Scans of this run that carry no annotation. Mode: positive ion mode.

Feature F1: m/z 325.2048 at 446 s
m/z 98.986 1%, 128.989 1%, 131.041 1%, 147.000 1%, 149.050 1%, 167.062 2%, 179.004 2%, 190.990 2%, 197.012 1%, 205.019 1%, 249.047 1%, 251.049 1%, 251.084 1%, 269.142 10%, 270.143 1%, 293.083 1%, 321.128 1%, 325.205 100%

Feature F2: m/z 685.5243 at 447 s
m/z 71.089 6%, 85.103 11%, 87.047 4%, 89.062 59%, 99.118 5%, 107.072 2%, 111.119 3%, 113.135 6%, 117.093 9%, 127.150 7%, 131.073 5%, 133.089 100%, 134.092 6%, 141.166 3%, 161.119 3%, 175.100 6%, 177.115 48%, 178.119 4%, 183.214 18%, 184.218 3%, 221.142 9%, 227.240 4%, 265.169 4%, 271.269 5%, 309.199 2%, 315.295 6%, 362.240 9%, 362.743 3%, 384.255 5%, 384.755 2%, 406.267 3%, 459.285 2%, 503.322 4%, 651.391 3%, 685.523 3%

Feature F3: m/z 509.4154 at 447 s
m/z 71.089 11%, 85.104 17%, 87.047 4%, 89.062 86%, 90.066 3%, 97.103 5%, 99.119 4%, 107.071 3%, 111.118 4%, 113.134 4%, 117.092 4%, 127.150 3%, 133.089 100%, 134.092 10%, 135.102 4%, 141.169 2%, 177.116 37%, 178.119 3%, 183.216 5%, 195.126 3%, 221.144 6%, 239.152 5%, 251.086 3%, 274.183 5%, 283.180 6%, 296.198 7%, 296.701 4%, 318.211 5%, 327.209 12%, 333.195 4%, 340.227 5%, 340.725 3%, 341.313 3%, 362.239 4%, 377.221 3%, 465.395 3%

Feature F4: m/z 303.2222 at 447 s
m/z 71.016 17%, 89.026 100%, 99.010 4%, 145.088 17%

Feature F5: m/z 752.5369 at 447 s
m/z 751.534 100%, 752.538 39%

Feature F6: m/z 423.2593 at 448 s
m/z 134.987 9%, 152.998 39%, 162.982 31%, 180.993 100%, 181.997 4%, 199.004 16%, 237.057 5%

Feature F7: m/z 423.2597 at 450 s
m/z 134.987 11%, 152.998 48%, 162.982 35%, 180.993 100%, 181.997 4%, 199.004 16%, 237.057 4%

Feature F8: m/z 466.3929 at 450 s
m/z 69.073 3%, 71.089 13%, 85.104 19%, 87.046 4%, 89.062 100%, 90.066 3%, 97.105 4%, 99.118 5%, 107.072 3%, 111.120 2%, 113.137 2%, 117.095 4%, 125.136 2%, 127.150 3%, 133.088 100%, 134.092 6%, 151.101 6%, 152.998 6%, 161.069 9%, 162.982 10%, 177.116 34%, 178.120 3%, 180.993 39%, 183.215 6%, 195.126 6%, 199.004 7%, 237.058 4%, 239.152 7%, 252.172 21%, 253.172 2%, 283.180 16%, 284.182 2%, 296.200 3%, 318.213 2%, 421.356 2%

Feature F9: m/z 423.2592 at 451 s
m/z 89.062 3%, 133.088 2%, 134.987 11%, 152.997 46%, 162.982 33%, 180.993 100%, 181.997 4%, 199.004 15%, 237.056 4%

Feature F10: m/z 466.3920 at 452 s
m/z 71.089 15%, 85.104 26%, 86.108 2%, 87.046 2%, 89.062 100%, 90.065 4%, 97.102 4%, 99.119 2%, 107.072 3%, 111.121 3%, 113.134 5%, 117.092 3%, 127.149 3%, 133.088 83%, 134.092 7%, 141.166 2%, 151.102 5%, 152.997 3%, 161.068 4%, 162.983 5%, 177.115 34%, 178.121 2%, 180.993 17%, 183.215 5%, 195.127 4%, 199.003 6%, 239.152 5%, 252.173 13%, 283.181 12%, 284.184 2%, 296.195 3%

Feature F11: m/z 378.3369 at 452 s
m/z 71.089 23%, 85.103 23%, 87.047 3%, 89.063 100%, 90.065 3%, 97.101 3%, 99.120 4%, 105.032 3%, 107.073 8%, 131.086 3%, 133.089 71%, 134.092 4%, 145.103 4%, 147.121 5%, 151.099 20%, 152.104 3%, 159.120 4%, 177.115 11%, 195.126 40%, 196.130 4%, 203.182 3%, 230.156 4%, 233.072 3%, 241.201 3%

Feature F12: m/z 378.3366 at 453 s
m/z 69.074 6%, 71.088 17%, 83.087 4%, 85.104 25%, 86.107 5%, 89.062 100%, 90.067 6%, 97.105 4%, 99.119 3%, 105.073 4%, 107.073 8%, 127.151 5%, 133.088 63%, 134.092 6%, 145.103 4%, 151.099 17%, 161.143 3%, 177.116 9%, 183.215 3%, 195.125 26%, 196.130 7%

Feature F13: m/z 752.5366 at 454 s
m/z 751.534 100%, 752.537 38%

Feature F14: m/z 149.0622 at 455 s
m/z 77.041 23%, 95.053 35%, 105.037 100%, 106.041 5%, 149.062 19%

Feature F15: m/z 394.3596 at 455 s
m/z 71.088 28%, 85.104 18%, 89.063 85%, 107.073 11%, 107.089 12%, 133.088 100%, 145.106 13%, 151.101 38%, 157.103 9%, 159.117 16%, 177.116 26%, 195.126 80%, 377.330 13%

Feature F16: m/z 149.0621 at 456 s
m/z 77.041 16%, 95.053 21%, 105.037 100%, 106.038 6%, 149.062 11%

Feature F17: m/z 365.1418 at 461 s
m/z 137.016 4%, 163.032 8%, 163.079 4%, 189.052 4%, 207.055 10%, 225.064 4%, 233.077 4%, 251.086 6%, 252.090 4%, 277.104 5%, 335.199 4%, 337.213 5%, 362.238 6%, 362.738 11%, 363.237 7%, 365.140 100%

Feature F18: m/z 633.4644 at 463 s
m/z 133.086 1%, 261.113 2%, 262.117 2%, 317.184 1%, 335.193 1%, 337.104 1%, 409.135 1%, 410.135 2%, 508.215 1%, 630.251 11%, 631.250 4%, 631.449 3%, 633.464 100%

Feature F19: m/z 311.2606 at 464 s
m/z 77.041 3%, 105.035 44%, 121.105 3%, 149.062 100%, 311.261 22%

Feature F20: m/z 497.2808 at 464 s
m/z 89.063 4%, 99.120 1%, 133.088 7%, 177.116 2%, 261.112 1%, 283.179 3%, 293.140 2%, 367.138 2%, 367.217 1%, 395.207 5%, 423.210 3%, 441.214 14%, 441.328 3%, 442.221 4%, 443.346 1%, 495.346 3%, 497.281 100%

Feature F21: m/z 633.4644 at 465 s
m/z 189.017 1%, 261.115 2%, 262.119 1%, 335.193 1%, 337.107 1%, 409.132 2%, 410.133 3%, 411.135 1%, 508.207 1%, 630.249 13%, 630.389 1%, 630.428 1%, 631.250 5%, 631.441 3%, 633.465 100%

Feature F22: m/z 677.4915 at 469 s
m/z 337.110 23%, 338.114 3%, 350.261 1%, 365.141 44%, 366.144 8%, 367.149 1%, 675.469 1%, 677.492 100%

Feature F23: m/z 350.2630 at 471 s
m/z 84.018 8%, 85.103 8%, 89.062 8%, 93.022 19%, 95.088 9%, 99.021 9%, 106.030 4%, 109.104 7%, 112.030 88%, 121.035 27%, 131.003 54%, 149.014 69%, 167.025 52%, 223.052 59%, 224.055 5%, 231.150 16%, 295.200 7%, 313.211 37%, 314.213 11%, 331.220 100%, 332.225 21%, 333.224 7%, 335.209 4%

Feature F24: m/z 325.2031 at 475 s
m/z 95.086 10%, 184.210 15%, 186.223 100%, 207.057 10%, 323.191 16%, 325.202 98%

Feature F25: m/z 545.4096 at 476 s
m/z 117.092 1%, 133.087 1%, 233.082 1%, 313.203 2%, 319.197 1%, 331.216 1%, 337.109 6%, 338.110 1%, 410.778 1%, 447.300 2%, 448.283 1%, 505.344 2%, 542.355 1%, 543.338 1%, 543.395 3%, 545.410 100%

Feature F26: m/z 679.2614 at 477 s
m/z 223.052 2%, 231.146 14%, 240.151 5%, 313.280 3%, 331.219 3%, 337.110 17%, 338.113 3%, 350.263 87%, 350.765 39%, 351.266 9%, 353.271 100%, 354.275 8%, 359.269 3%, 359.768 2%, 365.140 35%, 366.143 7%, 370.776 2%, 387.248 6%, 405.259 2%, 677.490 30%

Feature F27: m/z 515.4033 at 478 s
m/z 71.089 3%, 95.086 4%, 105.037 3%, 112.030 24%, 121.035 11%, 131.004 16%, 149.014 11%, 167.025 11%, 212.138 4%, 223.052 39%, 231.146 59%, 232.147 4%, 240.151 11%, 283.029 4%, 295.197 4%, 313.209 21%, 313.278 7%, 331.219 52%, 332.221 8%, 349.225 4%, 350.216 5%, 350.263 100%, 350.764 53%, 351.267 11%, 359.267 5%, 370.783 4%, 387.247 29%, 388.254 8%, 397.280 6%, 399.293 7%, 405.258 21%, 406.257 4%, 415.286 4%, 457.336 3%, 497.366 3%, 513.365 25%

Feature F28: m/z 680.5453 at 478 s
m/z 231.147 12%, 240.152 2%, 331.219 2%, 337.109 15%, 338.114 3%, 350.263 64%, 350.764 28%, 351.265 7%, 353.271 100%, 354.274 15%, 359.268 3%, 365.141 34%, 366.145 7%, 387.247 4%, 677.489 11%, 678.500 4%

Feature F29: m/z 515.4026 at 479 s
m/z 85.102 6%, 105.034 14%, 109.106 5%, 112.031 25%, 121.039 7%, 131.004 15%, 149.012 16%, 167.023 7%, 185.035 8%, 203.137 6%, 212.137 5%, 223.051 49%, 231.146 44%, 240.152 25%, 295.197 9%, 313.211 21%, 313.279 13%, 331.218 51%, 332.224 16%, 350.263 100%, 350.765 58%, 351.265 16%, 359.261 7%, 387.248 45%, 388.251 6%, 397.283 17%, 398.281 8%, 399.293 7%, 405.256 13%, 415.285 7%, 481.338 6%, 497.368 9%, 513.362 50%

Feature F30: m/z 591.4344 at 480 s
m/z 411.368 100%, 412.371 30%, 413.374 4%, 429.378 3%, 589.436 20%

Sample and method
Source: Homo sapiens
MS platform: maXis
Preparation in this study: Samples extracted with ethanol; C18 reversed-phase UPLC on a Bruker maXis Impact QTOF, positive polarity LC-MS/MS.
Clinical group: healthy late preterm infant
Method: C18 RP-UPLC maXis Impact positive mode
Material: feces
Tags: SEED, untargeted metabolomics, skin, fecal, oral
